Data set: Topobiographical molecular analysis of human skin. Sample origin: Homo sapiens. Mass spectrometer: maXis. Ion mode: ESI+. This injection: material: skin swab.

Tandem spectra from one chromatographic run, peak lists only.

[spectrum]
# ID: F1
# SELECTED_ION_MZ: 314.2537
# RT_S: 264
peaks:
149.057;10000
105.033;3108
150.062;1272
177.090;1146
278.244;1130
279.251;659
295.220;439
188.085;408
224.111;408
277.130;408
109.103;392
129.085;392
157.118;392
270.920;377

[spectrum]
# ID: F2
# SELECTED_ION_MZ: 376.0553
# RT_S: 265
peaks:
149.089;10000
374.130;8092
304.157;6904
165.071;6427
95.085;6188
354.097;6188
149.058;5950
168.075;5950
148.098;5711
181.074;5711
225.145;5711
201.158;5477
221.085;5477
165.007;5239

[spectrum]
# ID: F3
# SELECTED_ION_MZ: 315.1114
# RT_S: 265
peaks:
149.059;10000
105.032;4053
150.061;2291
177.089;2291
117.089;617
106.035;595
183.142;595
203.094;595
207.092;573
208.137;573
236.082;551
295.138;551
106.075;529
153.001;529

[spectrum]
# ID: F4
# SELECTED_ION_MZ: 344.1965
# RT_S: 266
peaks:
163.074;10000
105.032;3884
164.077;1223
328.180;820
329.178;582
208.100;439
330.181;439
223.119;404
250.155;392
104.985;345
145.101;345
125.071;333
311.228;333
267.046;321

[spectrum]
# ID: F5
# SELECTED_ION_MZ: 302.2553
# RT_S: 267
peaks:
266.246;10000
267.250;2322
236.235;2280
284.255;1389
183.174;1064
249.221;698
237.234;684
285.270;518
264.230;504
248.233;394
265.235;318
95.085;269
268.253;269
225.144;263

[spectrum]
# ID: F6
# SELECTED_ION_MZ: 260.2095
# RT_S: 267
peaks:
106.084;10000
199.166;3125
200.175;1103
241.134;1030
243.117;1030
225.144;992
158.093;956
251.137;956
128.059;883
175.104;845
217.077;845
245.074;845
133.018;809
149.132;809

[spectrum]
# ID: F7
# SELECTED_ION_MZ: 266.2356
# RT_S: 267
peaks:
264.111;10000
234.221;8183
242.176;8183
216.003;7880
112.073;7577
220.072;7577
189.095;7274
198.009;7274
91.052;6971
151.108;6971
248.156;6971
249.247;6669
167.105;6366
236.228;6366

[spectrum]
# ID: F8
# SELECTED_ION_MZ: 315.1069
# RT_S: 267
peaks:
149.058;10000
105.032;5063
177.090;2421
278.244;1069
150.060;1032
151.066;975
277.178;788
296.256;563
195.144;544
297.172;469
152.119;450
178.093;450
187.140;432
271.185;432

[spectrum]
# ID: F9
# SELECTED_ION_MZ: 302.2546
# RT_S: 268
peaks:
266.245;10000
284.255;2316
236.232;2043
267.245;1826
105.032;1444
264.234;1199
178.090;1172
200.200;1172
95.960;817
171.138;817
125.093;790
167.108;763
181.159;735
149.058;709

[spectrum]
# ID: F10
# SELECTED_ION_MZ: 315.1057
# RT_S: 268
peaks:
149.058;10000
105.031;1763
150.061;1383
177.091;1322
295.223;714
178.091;654
279.196;532
95.084;441
97.063;441
123.120;395
283.186;395
254.259;365
278.180;365
205.162;349

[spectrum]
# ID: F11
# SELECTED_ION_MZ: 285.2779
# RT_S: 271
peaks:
240.230;10000
283.149;1510
241.233;1406
113.056;990
247.247;990
267.202;755
95.085;703
163.110;703
224.131;703
263.103;677
133.063;651
207.135;625
270.073;625
93.068;599

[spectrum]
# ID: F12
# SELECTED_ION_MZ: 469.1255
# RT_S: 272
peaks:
466.246;10000
467.265;6864
262.114;6275
111.005;5492
337.101;5295
341.242;5295
101.062;5097
435.247;5097
451.240;5097
242.151;4705
422.692;4705
194.057;4511
227.124;4511
263.078;4511

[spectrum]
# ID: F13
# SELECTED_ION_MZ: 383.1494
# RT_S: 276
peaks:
295.103;10000
280.177;9641
205.119;8568
255.151;8568
380.281;8568
381.222;8568
381.360;8568
93.072;8214
132.995;8214
175.112;8214
225.058;8214
283.156;8214
95.083;7855
249.184;7855

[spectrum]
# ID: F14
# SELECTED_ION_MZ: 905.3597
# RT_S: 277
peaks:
131.083;10000
177.090;9758
435.206;9516
543.236;8536
817.336;8048
217.109;7560
271.169;7560
473.189;7560
478.339;7319
123.078;6585
214.158;6585
371.149;6585
627.266;6585
902.445;6585

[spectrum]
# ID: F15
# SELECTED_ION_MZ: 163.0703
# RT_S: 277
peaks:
105.032;10000
163.073;4817
106.035;850
105.959;623
131.001;538
150.061;538

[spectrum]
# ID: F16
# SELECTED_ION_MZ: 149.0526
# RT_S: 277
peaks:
105.032;10000
147.114;2037
132.004;1944
106.036;1852
133.098;1852
113.056;1759

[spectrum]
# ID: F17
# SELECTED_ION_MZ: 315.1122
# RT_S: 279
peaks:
149.058;10000
105.032;2778
150.063;2625
177.088;1111
313.154;920
311.061;594
163.072;555
207.117;555
149.137;479
167.102;479
221.156;479
278.064;479
221.112;460
146.043;441

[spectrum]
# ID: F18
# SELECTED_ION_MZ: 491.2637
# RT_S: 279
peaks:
273.168;10000
401.215;7173
473.272;5420
201.110;2159
111.042;1935
402.219;1671
474.276;1311
274.172;1086
101.058;541
129.054;536
403.217;396
475.278;343
291.178;295
255.156;259

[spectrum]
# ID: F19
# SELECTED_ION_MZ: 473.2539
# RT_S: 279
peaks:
401.212;10000
201.110;5105
111.042;2968
261.107;2814
402.224;2761
172.114;2343
259.171;2135
145.101;1980
403.216;1719
183.100;1667
101.060;1615
159.120;1615
273.164;1615
471.284;1615

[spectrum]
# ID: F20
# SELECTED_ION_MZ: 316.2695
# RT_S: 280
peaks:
149.058;10000
105.033;3518
177.090;2327
280.266;1250
150.062;1154
106.036;827
151.061;827
281.262;750
178.089;635
123.084;615
104.985;558
250.265;519
299.067;519
116.063;500

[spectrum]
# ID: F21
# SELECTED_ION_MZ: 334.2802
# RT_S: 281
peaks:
149.058;10000
316.281;7295
105.032;3247
298.270;3066
317.284;1423
279.191;1362
150.061;1223
106.039;962
280.259;962
249.071;862
120.064;641
281.271;621
299.272;621
151.071;521

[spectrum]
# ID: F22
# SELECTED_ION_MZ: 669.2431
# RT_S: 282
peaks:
337.101;10000
167.082;7203
365.132;6202
103.052;5801
458.180;5401
495.302;5401
387.233;5200
102.066;5000
298.267;5000
299.167;5000
369.167;5000
185.122;4800
227.127;4800
317.288;4800

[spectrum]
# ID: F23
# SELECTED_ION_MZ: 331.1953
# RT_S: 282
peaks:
149.058;10000
316.280;3367
105.032;2231
150.061;1210
279.196;731
298.270;706
293.213;668
127.071;479
171.099;429
280.262;416
119.085;391
277.215;391
129.064;353
122.927;341

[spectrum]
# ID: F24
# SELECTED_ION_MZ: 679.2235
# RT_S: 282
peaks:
365.133;10000
337.102;4109
366.136;2659
335.211;735
338.107;735
367.141;554
334.295;544
365.192;342
513.659;332
150.081;302
335.300;302
336.222;292
345.155;292
109.061;282

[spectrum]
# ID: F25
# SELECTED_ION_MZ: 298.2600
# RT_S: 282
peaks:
280.262;10000
281.263;3223
257.247;2954
177.086;2751
250.250;2751
105.030;1577
265.175;1376
123.115;1241
275.256;1107
262.254;1074
125.104;1040
178.091;1006
166.132;973
127.114;839

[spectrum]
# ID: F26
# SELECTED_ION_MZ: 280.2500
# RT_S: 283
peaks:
250.251;10000
260.235;4535
227.121;4124
149.022;4021
278.248;4021
262.248;3609
248.234;3297
93.055;2887
185.057;2887
100.073;2782
95.085;2576
124.117;2576
179.108;2576
201.006;2474

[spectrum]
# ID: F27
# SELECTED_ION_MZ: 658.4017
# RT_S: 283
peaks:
316.283;10000
280.266;5703
317.286;3447
298.273;2600
278.245;1459
250.251;1353
248.233;1167
263.249;1035
365.129;955
338.248;928
343.109;928
280.323;796
625.329;796
279.246;769

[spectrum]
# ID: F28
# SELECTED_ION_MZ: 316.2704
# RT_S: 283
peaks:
280.262;10000
149.058;5049
281.264;1937
250.250;1897
105.033;1118
298.270;1091
177.089;927
150.060;646
197.187;530
251.251;521
214.215;503
263.235;468
299.275;459
278.246;419

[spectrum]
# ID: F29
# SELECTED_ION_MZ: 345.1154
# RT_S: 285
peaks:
163.074;10000
105.031;4040
164.076;1051
240.230;726
106.037;449
241.230;363
217.079;306
154.875;277
292.204;277
307.223;267
177.091;258
254.782;258
173.095;248
109.100;229

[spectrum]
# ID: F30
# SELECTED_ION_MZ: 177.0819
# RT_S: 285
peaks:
105.032;10000
123.042;2829
147.044;919
114.103;882
105.070;845
133.105;845
105.009;735
149.018;735
174.980;735
175.130;735
106.036;698
133.987;698
156.005;698
